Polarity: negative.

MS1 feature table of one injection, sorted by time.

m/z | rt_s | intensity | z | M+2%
493.263 | 445 | 1.4e1 | - | -
262.863 | 445 | 1.0e1 | - | -
144.926 | 446 | 1.9e1 | - | -
145.936 | 447 | 2.3e1 | - | -
114.937 | 447 | 1.5e1 | - | -
173.874 | 447 | 1.5e1 | - | -
206.979 | 447 | 2.5e1 | - | -
183.019 | 447 | 1.6e1 | - | -
134.988 | 447 | 1.4e1 | - | -
118.931 | 447 | 9.1e0 | - | -
242.179 | 448 | 3.7e1 | - | -
493.278 | 449 | 9.1e0 | - | -
134.994 | 450 | 1.2e1 | - | -
125.883 | 450 | 9.2e0 | - | -
134.895 | 450 | 9.1e0 | - | -
125.935 | 450 | 1.4e1 | - | -
112.988 | 451 | 8.1e0 | - | -
458.160 | 452 | 2.3e1 | - | -
125.932 | 452 | 2.0e1 | - | -
119.000 | 452 | 8.2e0 | - | -
225.906 | 452 | 6.0e0 | - | -
178.979 | 453 | 1.4e1 | - | -
117.934 | 454 | 2.4e1 | - | -
118.996 | 454 | 1.2e1 | - | -
190.880 | 455 | 5.1e0 | - | -
218.873 | 455 | 1.5e1 | - | -
114.940 | 455 | 9.1e0 | - | -
187.984 | 455 | 7.1e0 | - | -
183.019 | 457 | 1.1e1 | - | -
603.350 | 457 | 1.0e1 | - | -
154.943 | 457 | 4.2e0 | - | -
176.858 | 458 | 7.4e0 | - | -
112.988 | 458 | 7.1e0 | - | -
217.874 | 458 | 1.0e1 | - | -
102.953 | 459 | 3.2e1 | - | -
118.927 | 459 | 9.1e0 | - | -
543.757 | 459 | 5.1e0 | - | -
172.870 | 460 | 1.1e1 | - | -
125.935 | 460 | 1.5e1 | - | -
134.902 | 460 | 1.3e1 | - | -
101.937 | 460 | 1.2e1 | - | -
137.013 | 461 | 4.1e1 | - | -
146.942 | 461 | 2.4e1 | - | -
162.898 | 461 | 5.1e0 | - | -
329.242 | 461 | 1.3e1 | - | -
173.875 | 462 | 1.5e1 | - | -
130.894 | 462 | 6.8e0 | - | -
162.987 | 463 | 2.0e1 | - | -
134.895 | 464 | 1.2e1 | - | -
102.952 | 465 | 4.5e1 | - | -
118.996 | 465 | 1.1e1 | - | -
180.904 | 465 | 8.1e0 | - | -
235.920 | 465 | 7.1e0 | - | -
218.876 | 466 | 1.3e1 | - | -
134.993 | 466 | 9.1e0 | - | -
137.009 | 466 | 3.7e1 | - | -
217.863 | 466 | 7.1e0 | - | -
103.924 | 467 | 2.0e1 | - | -
146.937 | 468 | 1.6e1 | - | -
112.989 | 468 | 8.1e0 | - | -
125.876 | 468 | 7.1e0 | - | -
183.018 | 469 | 2.2e1 | - | -
262.865 | 469 | 1.6e1 | - | -
235.932 | 469 | 9.1e0 | - | -
112.986 | 469 | 5.3e0 | - | -
127.929 | 470 | 6.1e0 | - | -
270.879 | 470 | 5.1e0 | - | -
137.013 | 470 | 3.5e1 | - | -
134.898 | 470 | 8.3e0 | - | -
206.974 | 471 | 3.0e1 | - | -
229.024 | 471 | 1.0e1 | - | -
146.943 | 472 | 2.0e1 | - | -
562.101 | 472 | 2.3e1 | - | -
123.903 | 472 | 5.1e0 | - | -
114.934 | 473 | 1.1e1 | - | -
534.104 | 473 | 1.0e1 | - | -
476.113 | 473 | 6.1e0 | - | -
125.879 | 473 | 6.4e0 | - | -
100.936 | 474 | 3.5e1 | - | -
178.984 | 474 | 1.4e1 | - | -
190.926 | 474 | 1.0e1 | - | -
112.990 | 474 | 6.7e0 | - | -
190.931 | 476 | 1.2e1 | - | -
218.864 | 476 | 1.0e1 | - | -
127.946 | 476 | 7.1e0 | - | -
134.995 | 477 | 1.2e1 | - | -
492.111 | 477 | 5.1e0 | - | -
137.011 | 478 | 4.0e1 | - | -
117.932 | 478 | 3.1e1 | - | -
469.786 | 478 | 7.1e0 | - | -
634.044 | 479 | 1.0e1 | - | -
114.942 | 479 | 1.3e1 | - | -
563.113 | 480 | 5.2e1 | - | -
154.948 | 480 | 7.1e0 | - | -
174.883 | 481 | 1.8e1 | - | -
262.867 | 481 | 1.6e1 | - | -
101.942 | 481 | 1.2e1 | - | -
102.955 | 481 | 2.6e1 | - | -
612.078 | 481 | 5.1e0 | - | -
144.928 | 482 | 3.1e1 | - | -
